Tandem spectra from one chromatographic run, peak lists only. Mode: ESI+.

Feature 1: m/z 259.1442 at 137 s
Strong, >33%	213.124 84.081
Medium, 8-33%	195.113 214.126
Weak, <8%	168.101 114.054 196.115 170.083 84.043 85.084 122.097 213.161 130.050 195.145 215.128 149.107 142.052 134.106 96.082 214.149

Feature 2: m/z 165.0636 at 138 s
Strong, >33%	95.049 123.045 119.048
Medium, 8-33%	91.054 147.044 103.054
Weak, <8%	96.052 77.041 137.056 124.045 124.067 94.048 107.059 109.064 120.075 138.092 93.073 123.071 120.055 102.948 107.008 93.080 107.092 121.075 122.840 96.107 126.068 103.947

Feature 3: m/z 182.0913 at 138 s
Strong, >33%	136.076 91.054 123.044 119.049
Medium, 8-33%	95.049 107.049 147.043 137.079 165.055
Weak, <8%	92.058 124.048 120.053 136.101 118.065 148.048 117.057 109.064 166.059 94.043 119.073 96.053 147.068 108.054 103.053 121.068 77.039 147.065 118.042

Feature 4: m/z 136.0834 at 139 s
Strong, >33%	91.054
Medium, 8-33%	107.049 92.059 119.051
Weak, <8%	118.067 89.039 94.042 108.081 118.079 119.064 79.017 108.050 118.044 118.944 91.021 129.998 79.055 105.069 102.046 109.062 95.049 117.057 109.075 110.057 120.052 107.076

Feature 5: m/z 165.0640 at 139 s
Strong, >33%	95.050 123.044 119.050 91.054
Medium, 8-33%	93.071
Weak, <8%	103.055 120.052 96.057 122.065 147.041 148.048 94.039 103.064 109.093 121.053 107.049 109.061 149.055 110.067 90.044 124.048 92.056 147.051 149.068 120.085 121.074 81.071 77.042

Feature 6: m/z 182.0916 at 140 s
Strong, >33%	136.076 91.054 123.044 119.049
Medium, 8-33%	95.049 107.050 147.045 137.079 165.054 120.053 92.058
Weak, <8%	124.046 118.065 121.064 94.041 109.065 108.053 117.058 96.053 119.076 148.046 165.075 166.056 89.039 77.039 103.056 166.058 93.055

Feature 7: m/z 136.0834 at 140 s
Strong, >33%	91.054
Medium, 8-33%	119.049 107.049 92.057
Weak, <8%	92.050 108.054 118.068 119.070 117.059 109.068 81.037 120.052 107.073 118.089 75.027 95.043 103.019 118.056

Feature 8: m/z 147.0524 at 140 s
Strong, >33%	119.050 91.055
Medium, 8-33%	103.053 119.068 120.047 84.092
Weak, <8%	147.051 92.074 92.897 84.961 132.959 92.058 120.102 84.084 122.869

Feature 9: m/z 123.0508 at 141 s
Strong, >33%	95.049
Medium, 8-33%	94.043 91.058 77.041 96.054
Weak, <8%	105.033 88.999 96.080 96.042 73.076 94.973 106.048 105.041 95.071 103.056 96.069 99.133 95.105

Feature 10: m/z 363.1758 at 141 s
Strong, >33%	182.082 136.076 165.054
Medium, 8-33%	123.045 119.049 91.054 147.044 183.084
Weak, <8%	137.078 166.058 95.049 182.111 165.090 124.046 166.071 136.101 107.051 148.047 184.086 92.059 182.144 167.056

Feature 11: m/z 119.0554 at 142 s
Strong, >33%	91.053 90.042
Medium, 8-33%	92.058 117.060 105.058 74.016 103.055 92.048

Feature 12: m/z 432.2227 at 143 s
Strong, >33%	250.119 121.076
Medium, 8-33%	232.107 250.141
Weak, <8%	251.121 186.100 84.046 104.048 187.108 430.184 266.114 187.085 106.064 233.095 122.075 251.171 159.090 86.097 102.053 186.124 250.163 272.991 345.195 165.057 288.107 249.124 121.112 187.126

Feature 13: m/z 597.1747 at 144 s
Strong, >33%	417.075 372.084
Medium, 8-33%	418.075 136.074 468.226 254.008 255.014 419.076 179.054 208.003 371.901 265.020 371.066 187.069 198.984 107.053 276.121 132.101 404.074 192.122 489.077 147.045 325.084 373.181 118.951 213.130 226.010 272.127

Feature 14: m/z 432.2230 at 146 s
Strong, >33%	250.119 121.077 232.108 251.121
Medium, 8-33%	199.124 430.186 232.119 266.116 389.184 250.164 345.189 175.082 233.089 233.106
Weak, <8%	130.050 233.102 92.060 347.148 104.049 394.158 412.171 187.087 159.091 94.069 220.107 346.142 247.111 311.062

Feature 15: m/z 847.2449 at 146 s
Strong, >33%	424.103
Medium, 8-33%	182.083 425.109 259.041 295.059 192.035 260.020 349.067 277.047 277.053
Weak, <8%	260.030 165.055 349.061 259.119 277.042 214.010 349.071 296.058 350.098 588.186 498.507 292.133 296.070 475.012 570.564 641.166 262.045 502.078

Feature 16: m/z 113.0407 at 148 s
Strong, >33%	96.007
Medium, 8-33%	113.037 95.019 96.948 96.122 76.073
Weak, <8%	94.065

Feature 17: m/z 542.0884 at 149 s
Strong, >33%	256.985 430.026 296.992 334.012 243.978 219.977 227.973 372.022 268.987 244.982 428.027 238.974 255.975 227.994 258.008 280.979 359.016 225.963 161.960
Medium, 8-33%	317.004 228.075 298.998 430.010 144.955 377.987 295.990 375.891 377.454

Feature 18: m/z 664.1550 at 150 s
Strong, >33%	136.062 542.066
Medium, 8-33%	524.058 348.072 428.037 245.079 232.083 543.071 429.038 97.028 243.978 428.075 137.068
Weak, <8%	525.049 158.990 331.062 115.040 132.103 176.975 188.986 485.006 361.151 137.054 410.829 544.083 428.822 224.081 437.082

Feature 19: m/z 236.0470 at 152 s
Strong, >33%	193.028 146.061 175.018 125.005 176.977 110.058
Medium, 8-33%	148.988 176.986 136.952 106.994 142.123 100.969 118.049 146.070 188.130 118.072 148.019 214.157 128.981 192.083 194.997 220.050 103.055 106.986 129.057 134.070 136.073 149.038

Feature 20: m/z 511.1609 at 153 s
Strong, >33%	267.066
Medium, 8-33%	175.094 434.436 313.958 250.123 269.062 296.092 268.089 172.023 464.534 304.013 383.144 391.980 101.967 470.555 124.062 309.978 396.155 399.070 413.990 286.120 229.033 247.043 257.036 266.120 155.029 268.054 429.904

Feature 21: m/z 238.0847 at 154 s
Strong, >33%	192.069 110.062 220.061
Medium, 8-33%	146.064 108.043 164.071 176.983 220.072 179.003 109.045 81.034 118.944 130.047 119.073 103.074 134.986 137.063 207.015 123.064 136.953 137.951 153.957 120.043 196.996 72.937 84.049 91.056 105.073

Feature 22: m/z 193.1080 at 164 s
Strong, >33%	135.045 110.060
Medium, 8-33%	135.055 176.084 149.057 84.045 107.049 130.099 86.095 110.069 191.049 135.102 85.919 134.102 108.850 118.026
Weak, <8%	110.104 153.057 187.918

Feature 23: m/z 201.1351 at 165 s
Strong, >33%	136.952 176.985 133.000 100.968
Medium, 8-33%	148.973 136.962 159.969 114.986 188.094 143.032 146.965 180.032 113.968 190.965 107.949 117.933 166.957 178.007 132.979 134.960 157.111 197.026 97.971 148.989 178.991 118.941 159.958 194.999

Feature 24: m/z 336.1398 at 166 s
Strong, >33%	190.051 161.075 146.060 161.077 162.053
Medium, 8-33%	290.139 191.059 191.049 267.043 147.069 238.041 160.030 163.091 208.896 222.994 254.883 117.053 117.956 210.014 252.134 91.053 130.050 196.106 249.975 266.010 273.163 252.027 84.054

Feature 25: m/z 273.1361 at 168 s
Strong, >33%	213.092 213.082 139.053 214.075 176.984 170.096 176.996 194.995 146.994 214.061 170.077 202.997 85.035 117.080 139.983 169.074 187.111 210.112 107.083 129.116 170.110 197.994 184.108 100.079 84.043 100.041 117.091 112.094

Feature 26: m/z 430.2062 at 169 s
Strong, >33%	136.064 394.160 266.113 137.070 250.124 412.178
Medium, 8-33%	239.102 328.131 281.065 94.069 280.127 104.108 207.010 328.146 256.072 312.806 92.048 144.066 386.989 387.965 259.933 286.076 122.063 171.048 176.090 289.072 109.958 187.082

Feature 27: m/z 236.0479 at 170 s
Strong, >33%	176.984 222.077 177.987
Medium, 8-33%	84.047 114.983 110.060 131.000 193.026 175.015 118.939 175.031 180.057 134.988 136.952 170.966 106.065 216.982 125.025 158.978 152.996 163.985 191.822 125.003 149.075 154.130 169.046 178.988 179.013

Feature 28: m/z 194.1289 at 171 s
Strong, >33%	135.043
Medium, 8-33%	107.051 108.917 136.045 133.067 110.947 132.957 118.084 86.973

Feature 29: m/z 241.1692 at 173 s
Strong, >33%	110.062 84.046 130.061 159.965
Medium, 8-33%	131.053 80.049 84.961 111.059 169.034 174.981 179.093 222.076 108.043 188.925 202.095 75.011 110.077 139.956 181.047 189.112 182.913 206.049 148.974 238.916 153.838 160.899 202.986
Weak, <8%	142.969

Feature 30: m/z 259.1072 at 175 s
Strong, >33%	130.049 84.045 176.986
Medium, 8-33%	147.076 167.082 148.061 158.974 153.957 102.052 136.956 159.972 219.014
Weak, <8%	185.993 148.080 169.000 161.997 113.964 141.958 223.072 243.130 98.057 257.137 217.745 155.059 102.949 118.947 118.977 135.943

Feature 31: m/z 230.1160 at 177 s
Strong, >33%	194.081 86.062
Medium, 8-33%	166.084 195.089 109.022 136.038 172.988 97.027 98.066 130.054 136.095 227.139 86.076 142.087 207.970 97.037 98.031 168.929 182.080 198.930 95.083 143.074 158.976 190.075 140.999 155.977
Weak, <8%	182.090 145.134

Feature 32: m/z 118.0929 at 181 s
Strong, >33%	71.930 111.982

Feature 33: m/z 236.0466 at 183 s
Strong, >33%	176.984 125.001
Medium, 8-33%	106.993 175.020 130.050 193.028 114.999 194.997 158.970 72.938 189.095 148.991 93.068 153.969 152.996 192.064 220.093 132.956 234.090 177.052 219.086 130.984 179.101 204.978 136.973 163.005 212.080 113.962

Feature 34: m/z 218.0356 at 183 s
Strong, >33%	176.985 148.989 153.958
Medium, 8-33%	130.980 194.998 132.995 136.953 158.973 118.941 175.086 131.974 100.969 135.947 200.014 77.037 195.983 134.977 170.972 114.984 131.002 146.969 149.027
Weak, <8%	88.972 95.046 119.069 124.051 128.075 133.948

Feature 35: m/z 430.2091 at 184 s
Strong, >33%	250.120 121.076
Medium, 8-33%	266.119 232.108 136.061 137.073 250.140
Weak, <8%	251.121 84.044 267.110 106.067 130.053 348.063 346.139 94.063 176.088 203.096 92.049 249.107 233.092 233.114 428.038 187.086 342.028 142.052 172.955 215.105 133.070

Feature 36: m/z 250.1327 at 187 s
Strong, >33%	121.074 101.022 232.106
Medium, 8-33%	202.107 193.029 202.137 187.059 189.034 149.030 114.949 123.054 99.947 142.087 178.999 191.066 148.999 165.845 146.042 160.080 221.076 247.048 84.045 121.092 82.951 146.083 148.952 186.124 187.086

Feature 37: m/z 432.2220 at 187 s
Strong, >33%	250.119 121.076
Medium, 8-33%	232.109 251.121 187.086
Weak, <8%	266.113 430.185 84.045 233.093 186.106 233.109 122.079 104.050 251.140 130.049 137.071 92.049 91.053 175.086 267.113 159.092 249.087 203.079 250.167 188.090 145.075 81.044 268.122

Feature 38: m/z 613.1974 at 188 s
Strong, >33%	231.042 484.116 177.033
Medium, 8-33%	235.022 355.075 485.121 179.051 538.128 232.044 288.068 130.049 162.023 257.072
Weak, <8%	486.125 179.033 211.021 484.164 595.150 181.060 231.069 187.045 233.044 131.046 409.097 145.064 290.060 169.041 356.078

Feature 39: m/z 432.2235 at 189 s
Strong, >33%	250.120 121.076
Medium, 8-33%	232.109 251.123
Weak, <8%	187.087 233.093 186.103 233.111 266.114 122.080 84.045 104.050 430.180 130.050 137.071 106.064 159.092 91.055 232.132 252.122 188.082

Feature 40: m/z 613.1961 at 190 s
Strong, >33%	231.044 484.117 177.033 355.072
Medium, 8-33%	130.050 235.021 485.122 199.071 288.064 265.031 185.037 232.045 538.125 162.022 595.156 131.045 233.059 179.050
Weak, <8%	211.020 486.110 409.080 233.042 181.061 155.083 243.036 179.029 245.058 178.031

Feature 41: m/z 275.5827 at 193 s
Strong, >33%	176.985 158.975
Medium, 8-33%	203.003 100.968 236.031 148.992 136.953 205.011 201.008 118.941 134.961 177.988 149.018 200.001 174.992 194.994
Weak, <8%	177.009 132.994 175.974 137.143 179.000 97.071 101.964 150.004 261.933 100.111 157.993 203.030

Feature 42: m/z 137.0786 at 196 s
Strong, >33%	92.052 108.068 105.037 121.051
Medium, 8-33%	96.032 91.055 122.054 102.035 93.058 122.064

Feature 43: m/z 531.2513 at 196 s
Strong, >33%	266.114
Medium, 8-33%	137.071 203.081 175.087 267.116
Weak, <8%	248.106 130.051 249.088 84.044 266.148 92.049 138.075 268.118 109.075 147.091 221.087 120.045 221.097 121.050 249.111

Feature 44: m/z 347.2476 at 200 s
Strong, >33%	84.081 129.107
Medium, 8-33%	234.144 329.219 330.198 192.912 136.061 199.123 198.081 130.106 227.038 324.093 181.995 201.126 347.245 200.976 216.139 229.086 198.128 205.981 210.074 108.051 288.162 320.828 86.071 266.904 283.099
Weak, <8%	276.798

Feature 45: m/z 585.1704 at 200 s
Strong, >33%	403.072 175.087 266.112 567.129 338.041 136.059 173.010 266.135 455.096 450.084 256.036 209.984 328.052 420.104 449.081 262.037 192.028
Medium, 8-33%	266.020 342.064 167.971 224.026 267.901 339.981 340.961 370.992 468.004 536.876 102.949

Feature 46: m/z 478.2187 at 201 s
Strong, >33%	266.117 137.068
Medium, 8-33%	225.961 248.106 130.050 235.002 172.083 282.944 293.118 414.015 147.099 210.088 267.157 385.034 200.987 246.089 228.102 109.075 195.112 110.072 147.090 106.056 146.096 158.055 303.973 386.977 84.061 120.047

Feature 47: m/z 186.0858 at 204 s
Strong, >33%	140.071 112.077
Medium, 8-33%	178.017 108.954 98.989 113.964 94.065 141.074 113.078 163.942 176.118 102.052 160.974 117.033 162.907 148.959
Weak, <8%	162.979 99.043 122.088 167.180

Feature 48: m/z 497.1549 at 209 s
Strong, >33%	433.113 479.118 224.055 415.090 425.082
Medium, 8-33%	451.120 180.065 461.110 259.096 152.085 224.072 295.821 351.047 422.355 423.920 349.025 461.822 327.024 436.720 479.158 195.076 317.017 357.003 431.884 178.070 241.076 336.002 479.054

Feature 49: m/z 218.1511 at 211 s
Strong, >33%	176.986 85.029
Medium, 8-33%	114.985 136.954 132.995 148.993 134.967 130.977 120.957 100.968 179.002 190.996 168.066 182.975 179.019 195.003 149.021 158.984 174.981 159.077 178.007 144.099 175.995
Weak, <8%	119.034 145.967 166.054 90.949 118.981

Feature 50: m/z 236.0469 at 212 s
Strong, >33%	176.989 125.000 193.030
Medium, 8-33%	175.019 136.955 153.954 106.989 177.010 200.003 210.996 111.051 170.021 91.052 175.086 177.958 82.066 153.005 191.003 185.006 107.951 177.995 126.924 150.975 162.967 166.969 179.083 123.051 161.011

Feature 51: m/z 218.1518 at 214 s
Strong, >33%	85.028 176.985 136.954 118.942
Medium, 8-33%	130.979 149.000 177.001 194.995 85.047 114.987 100.968 118.981 132.990 153.958 190.079 154.958 106.983 131.994 189.005 120.957 144.103 177.032 177.984 162.973 159.069 90.914 134.986 116.957
